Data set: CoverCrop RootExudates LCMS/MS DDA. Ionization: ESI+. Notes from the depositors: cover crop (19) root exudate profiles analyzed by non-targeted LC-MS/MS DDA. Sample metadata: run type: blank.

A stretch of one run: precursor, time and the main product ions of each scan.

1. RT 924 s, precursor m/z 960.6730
356.1836	6.6
620.4499	5.4
705.5658	7.2
740.5177	5.7
836.5679	6.3
874.9206	5.7
900.6475	6.0
915.5206	7.2
960.6593	100.0

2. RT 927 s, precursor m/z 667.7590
255.1119	73.0
273.1144	73.0
283.2673	92.3
369.8748	100.0
415.8474	76.9
563.0937	69.2
598.3790	69.2
600.2807	80.7
627.9710	73.0
628.3300	76.9
632.6275	92.3

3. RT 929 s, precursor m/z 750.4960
240.8602	5.9
407.1179	7.4
495.2556	7.7
519.0085	5.9
540.8469	6.2
551.3450	5.3
607.4032	6.8
625.9254	5.3
663.4456	11.2
664.4440	5.3
667.4288	5.3
669.4738	17.4
680.4503	6.5
750.5027	100.0

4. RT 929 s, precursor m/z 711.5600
60.0498	27.7
287.1348	10.0
473.0301	15.0
496.2934	29.4
554.3444	17.2
609.3835	24.4
610.3900	38.8
628.1364	26.1
666.4641	100.0
666.9705	12.2
667.4552	15.0
669.4919	16.6
670.4767	27.7
689.1500	12.2

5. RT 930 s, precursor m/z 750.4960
315.0543	10.1
352.8613	15.8
400.9449	11.5
551.3141	9.7
551.3507	21.6
557.4422	11.5
586.2813	11.9
608.3954	10.1
623.4344	12.8
664.4492	15.8
691.0033	10.1
700.0330	23.8
739.4990	10.6
750.4988	100.0

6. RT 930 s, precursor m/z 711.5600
149.1232	54.1
176.1333	28.4
267.0786	37.8
293.1231	31.1
305.1396	25.7
553.3326	27.0
554.3329	62.1
609.4034	100.0
610.4008	86.2
610.4194	33.8
670.4530	54.9
670.4777	27.0
677.2142	44.6
694.6694	56.8

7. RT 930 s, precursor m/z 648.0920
175.1382	20.2
288.1240	33.7
392.2934	33.7
460.0753	27.0
495.2673	69.7
496.2562	22.5
519.3356	69.7
551.3129	28.5
551.3305	23.6
552.3270	21.3
607.3918	25.9
607.4189	100.0
608.4129	22.5

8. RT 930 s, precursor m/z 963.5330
255.0221	7.0
301.0762	38.4
302.0801	5.9
305.0907	5.3
635.8671	5.9
679.1616	5.3
685.4297	100.0
685.4584	33.3
686.4351	19.4
686.4664	5.6
688.0237	5.3
827.9427	7.0
963.5340	10.9

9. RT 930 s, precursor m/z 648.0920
262.1056	14.0
495.2581	12.8
551.3318	36.0
551.3467	29.7
552.3046	12.2
552.3334	12.2
557.5613	12.2
607.3887	98.3
608.3898	35.5
608.4141	18.6
613.5079	17.4
630.8079	16.9
631.4878	20.9
648.1011	100.0

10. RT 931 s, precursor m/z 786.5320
124.0872	100.0
125.0687	5.5
125.0791	9.1
358.2430	6.6
439.9472	5.8
495.2632	5.8
571.0267	19.7
607.3945	21.9
608.4019	10.5
663.4673	28.9
663.5178	19.9
664.4648	40.1
702.6522	5.5
786.5268	9.7

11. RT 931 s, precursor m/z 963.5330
265.1387	4.4
301.0789	28.0
302.0902	5.4
355.0750	6.1
685.4262	36.3
685.4483	100.0
686.4395	15.4
770.4241	4.0
840.6707	5.0
847.6530	4.0
963.5339	26.8

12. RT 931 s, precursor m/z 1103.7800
193.0874	6.6
243.9416	5.8
441.2972	18.3
685.4387	100.0
686.4395	21.4
686.4622	28.9
1103.7805	23.1

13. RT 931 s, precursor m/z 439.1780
57.0732	4.8
121.0218	6.5
134.0823	5.1
221.0448	8.6
327.0798	100.0
328.0813	32.5
383.1344	51.1
383.1585	24.5

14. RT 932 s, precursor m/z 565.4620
166.1099	51.1
212.1752	100.0
305.2084	63.8
310.3294	44.7
349.9502	51.1
363.0828	38.3
442.8155	48.9
460.9591	42.6
465.2010	46.8
547.4158	38.3

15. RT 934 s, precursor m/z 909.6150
124.0818	5.4
124.0949	8.8
207.1503	14.7
247.1385	5.9
247.1729	100.0
248.1770	7.1
249.1588	6.8
471.8642	5.6
571.4260	5.6
719.0236	7.6
864.6174	5.1

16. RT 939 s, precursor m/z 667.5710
125.9451	58.5
175.0020	92.7
244.9839	51.2
263.1141	48.8
365.7467	43.9
369.1615	61.0
393.9065	51.2
424.7358	61.0
555.3560	100.0
586.9078	58.5
586.9650	46.3
626.3922	61.0
638.5812	43.9

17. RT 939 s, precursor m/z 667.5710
116.9928	48.2
243.2156	66.7
269.7111	55.6
279.2448	38.9
311.2950	33.3
345.1258	37.1
355.0784	33.3
389.2586	44.5
391.2202	42.6
400.0519	68.5
430.0546	48.2
434.9680	37.1
538.6111	100.0
650.5357	57.4

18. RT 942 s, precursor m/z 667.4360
107.9719	100.0
137.0717	40.8
247.0993	40.8
279.1023	53.1
319.1263	51.0
319.1465	59.2
329.7475	81.6
373.8076	51.0
449.0106	73.5
553.2873	44.9
592.8548	44.9
606.3602	55.1
649.3925	57.1
655.1680	51.0

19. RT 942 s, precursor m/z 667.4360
186.1298	4.0
217.0491	3.0
343.1182	4.3
456.3528	3.7
478.6583	2.7
494.8503	3.0
585.9553	3.0
627.1807	3.7
655.1933	2.9
667.4440	100.0

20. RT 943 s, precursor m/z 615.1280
91.9835	52.8
133.0851	63.9
179.1111	52.8
259.9871	83.4
354.0583	86.1
355.2441	58.3
356.0799	63.9
358.0875	77.8
410.9690	72.2
415.2509	63.9
463.2231	66.6
532.9652	58.3
533.6351	100.0
571.0413	66.6

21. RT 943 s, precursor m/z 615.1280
89.0585	83.9
217.0776	58.1
221.1353	77.5
223.0832	58.1
236.1117	100.0
273.9943	74.2
283.0460	67.8
359.0683	58.1
360.0627	61.3
360.0789	77.5
377.0323	67.8
398.2500	80.6
493.0804	61.3
521.2815	67.8

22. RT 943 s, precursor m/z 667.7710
158.9624	44.7
269.0397	27.6
327.1909	23.7
338.0892	38.2
496.5606	100.0
555.4315	27.6
618.3457	23.7
648.9291	25.0
653.1595	38.2
654.8110	23.7

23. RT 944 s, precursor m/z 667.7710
127.1461	48.6
213.0391	48.6
221.1159	81.1
241.1519	51.4
357.1342	59.5
377.4403	70.3
385.2201	54.1
389.2748	48.6
550.4340	59.5
557.1102	97.3
584.4557	59.5
623.3580	59.5
632.5083	100.0
665.0439	51.4

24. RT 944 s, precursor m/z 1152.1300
234.1535	4.1
416.2968	5.6
587.5482	100.0
587.5709	23.7
588.5603	43.0
995.6102	5.1

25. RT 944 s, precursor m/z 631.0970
590.5816	100.0

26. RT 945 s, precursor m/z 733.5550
237.0435	56.1
339.0323	42.1
344.2088	38.6
478.3273	38.6
611.0659	100.0
664.3494	31.6

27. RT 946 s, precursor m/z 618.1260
158.9612	9.1
215.0357	10.6
226.0778	5.9
269.2500	6.6
285.0447	5.6
396.6808	5.6
416.2676	6.9
510.2068	7.5
618.1279	100.0

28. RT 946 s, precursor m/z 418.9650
149.0197	9.3
149.0276	5.3
150.0357	10.9
233.1240	11.4
237.1123	5.8
265.1598	5.6
275.7004	4.4
386.9495	5.6
400.9166	5.1
400.9889	100.0
401.9855	51.3

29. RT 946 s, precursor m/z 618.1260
226.9554	43.2
273.1049	84.1
282.3181	50.0
284.0508	40.9
358.0840	70.5
504.1611	100.0
530.1788	61.4
606.4778	40.9

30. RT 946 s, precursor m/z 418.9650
147.0174	7.1
149.0257	9.0
245.0822	5.5
329.9750	4.4
330.9632	4.6
386.9563	7.7
400.9891	100.0
401.9846	26.1

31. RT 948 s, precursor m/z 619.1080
221.0837	55.8
239.1481	48.8
278.0597	44.2
283.2732	53.5
352.1814	53.5
412.0311	100.0
417.1262	44.2
505.2976	41.9
518.2819	51.2
579.4315	48.8

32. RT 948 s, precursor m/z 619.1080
239.1597	46.9
256.9470	19.2
284.2670	17.2
341.2506	19.2
466.1862	17.2
490.5038	25.9
496.0574	21.1
519.9277	18.2
573.1481	18.2
579.4956	17.2
619.1132	100.0

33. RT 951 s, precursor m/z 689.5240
233.7965	28.9
303.0891	26.5
312.9857	30.1
388.9848	24.1
541.5543	62.6
559.2715	21.7
629.3702	21.7
630.3680	22.9
662.4145	100.0

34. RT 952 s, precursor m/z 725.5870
685.4377	100.0
685.4969	4.4
686.4334	11.9
686.4575	4.8
725.5798	10.7

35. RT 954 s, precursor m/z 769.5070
137.1343	80.0
301.1540	66.7
346.0867	100.0
369.2296	66.7
593.0383	70.0
597.3897	96.7
621.4293	66.7
765.4666	60.0

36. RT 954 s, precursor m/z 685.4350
120.9876	48.6
187.0403	64.9
230.9710	70.3
244.1622	89.2
302.2177	97.3
303.1199	100.0
317.1667	97.3
367.2226	51.3
371.2443	56.7
431.0952	59.4
456.1429	48.6
459.2869	91.9
603.4323	89.2
639.4344	54.0

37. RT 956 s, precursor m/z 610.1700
221.0842	9.5
266.9955	7.1
267.0066	5.7
281.0497	13.7
355.0731	100.0
356.0527	4.6
356.0618	10.5
356.0821	18.0
357.0683	5.3
400.9965	5.7
610.1768	4.0

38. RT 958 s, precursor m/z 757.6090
211.0968	42.9
296.8689	47.6
504.1123	42.9
521.6092	100.0
623.3101	50.0
716.6403	50.0
727.5528	66.7
729.4598	47.6
741.6218	45.2
743.1703	47.6

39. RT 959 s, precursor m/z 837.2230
221.0747	17.7
343.0267	27.4
344.2090	15.9
355.0621	18.6
371.1047	17.7
389.7790	19.5
430.0965	18.6
476.2685	15.9
553.5197	15.9
583.4296	29.2
689.5372	24.8
754.9904	100.0
774.6661	16.8
781.0273	22.1

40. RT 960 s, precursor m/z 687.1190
80.9483	29.0
162.9949	34.8
164.9130	26.1
254.9444	29.0
313.6982	27.5
370.9593	26.1
386.0450	53.6
430.2708	40.6
634.6335	100.0
647.5215	39.1
651.5776	34.8
660.3809	34.8
668.1946	73.9
671.5137	30.4

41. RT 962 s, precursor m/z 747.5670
197.0695	66.2
349.7497	63.1
370.3066	35.4
371.1773	29.2
432.2240	100.0
477.1844	40.0
504.8108	27.7
526.9340	52.3
528.1605	27.7
586.3774	53.9

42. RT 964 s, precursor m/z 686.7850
251.9967	4.9
290.0111	9.6
333.1640	9.9
416.3228	6.6
459.2844	5.2
511.4829	6.6
535.1503	5.8
556.3467	5.5
577.6066	10.7
585.3340	16.2
600.4576	6.0
644.0223	7.4
672.8727	6.6
686.7928	100.0

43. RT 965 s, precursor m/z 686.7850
352.3187	4.3
430.9016	6.2
574.1044	9.3
604.9692	9.5
633.4481	6.4
651.4526	4.8
654.8314	6.4
686.7865	100.0

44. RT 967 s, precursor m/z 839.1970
175.1268	5.4
311.2969	6.7
359.0762	8.5
374.1294	5.6
466.9559	4.6
526.1278	4.6
533.1406	4.6
564.1157	6.1
704.9533	5.1
768.2758	6.1
772.5521	5.1
772.6131	5.6
783.4680	5.6
839.2073	100.0

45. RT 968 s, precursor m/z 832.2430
207.0279	5.3
221.0878	21.0
281.0503	23.0
282.0556	10.8
282.0714	11.7
355.0724	100.0
356.0722	18.7
415.0330	7.2
429.0898	17.7
430.0906	6.3
503.1205	14.1
578.1327	6.6
770.5567	5.9
832.2369	25.3

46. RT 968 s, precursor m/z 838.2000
285.0526	12.3
356.0690	11.1
357.0637	12.3
358.0571	14.7
417.0474	45.4
435.0878	13.5
554.1955	12.9
561.2025	16.0
778.9297	11.1
838.1947	100.0

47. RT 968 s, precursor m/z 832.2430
221.0844	16.9
281.0537	26.6
282.0547	6.3
295.1051	6.0
341.0255	4.1
355.0735	100.0
356.0674	12.4
356.0804	12.1
415.0353	4.8
429.0859	10.2
504.1147	4.5
832.2414	11.7

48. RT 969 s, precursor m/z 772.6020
117.0924	6.1
279.0165	10.5
335.3047	10.8
369.1155	7.3
487.8340	6.7
513.3851	5.6
516.2074	5.6
543.7548	17.8
591.1995	5.8
733.0109	5.6
745.3995	8.5
770.6738	5.6
772.5958	100.0

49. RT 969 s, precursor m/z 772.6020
107.9701	11.5
115.0765	9.6
247.1678	8.6
295.1092	10.5
300.9445	9.1
478.9949	9.1
502.0160	13.4
510.1739	10.5
534.8508	10.0
582.0703	8.6
755.4497	8.6
772.5994	100.0

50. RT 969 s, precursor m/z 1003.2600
429.0745	0.6
432.1093	1.2
433.0848	0.9
445.1216	0.6
447.1268	1.1
448.1266	1.3
508.0968	0.9
546.3932	0.5
677.2166	0.5
694.4977	0.6
736.4659	0.8
805.1345	0.6
813.1493	0.7
1003.2486	100.0

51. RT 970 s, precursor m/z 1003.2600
123.9362	0.7
298.0882	0.8
345.0116	0.7
356.0701	0.8
358.0818	1.1
373.1090	0.8
402.2898	0.7
447.1031	0.7
448.1289	0.8
662.7667	1.2
669.2902	0.8
822.2045	0.7
890.0616	0.7
1003.2484	100.0

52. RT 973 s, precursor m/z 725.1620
327.0341	5.4
391.2895	6.3
685.4401	100.0
685.4608	35.2
725.1614	21.3

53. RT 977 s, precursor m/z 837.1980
121.1063	2.9
221.0802	2.9
282.0526	5.7
303.1499	3.9
311.2933	3.4
355.0711	4.3
356.0619	2.9
359.0807	5.1
372.0981	2.9
505.1119	5.4
604.2612	3.0
670.6448	3.0
702.5420	4.6
837.1924	100.0

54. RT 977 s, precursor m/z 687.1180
307.1548	9.7
323.9429	5.7
330.0104	6.9
484.9836	10.4
543.5096	15.4
603.3643	4.3
623.5246	4.7
660.3915	13.5
687.1256	100.0

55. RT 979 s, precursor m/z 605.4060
141.1559	41.9
158.9628	41.9
233.1690	62.8
297.0941	46.5
385.1854	44.2
437.9557	44.2
504.3383	46.5
523.9734	58.1
524.9813	100.0
559.2426	60.5
588.4254	46.5
594.0555	69.8

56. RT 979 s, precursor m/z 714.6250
351.2181	4.3
369.1644	4.8
395.2733	5.5
442.9605	8.1
461.0293	7.4
546.2375	15.0
673.6295	4.5
714.6298	100.0

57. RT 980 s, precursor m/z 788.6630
449.1053	60.0
529.5430	60.0
748.9072	100.0
754.6929	73.3

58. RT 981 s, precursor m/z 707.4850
115.0798	8.4
181.0274	5.7
221.0388	6.0
328.1236	7.5
362.9228	6.9
471.2209	6.0
474.1282	7.8
604.9743	6.0
626.9497	5.4
649.3397	7.2
662.4100	5.4
663.4604	47.7
707.4901	100.0

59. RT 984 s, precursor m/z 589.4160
124.0494	6.0
145.0278	9.7
217.0776	5.4
319.6725	6.6
379.0344	5.7
393.2007	6.0
396.2434	5.4
477.1939	5.4
488.9621	8.2
539.3403	7.6
589.4153	100.0

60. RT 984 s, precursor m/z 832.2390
221.0866	27.6
281.0526	32.6
341.0211	5.3
355.0716	100.0
356.0717	31.2
429.0887	11.4
504.1169	5.4
832.2458	16.8
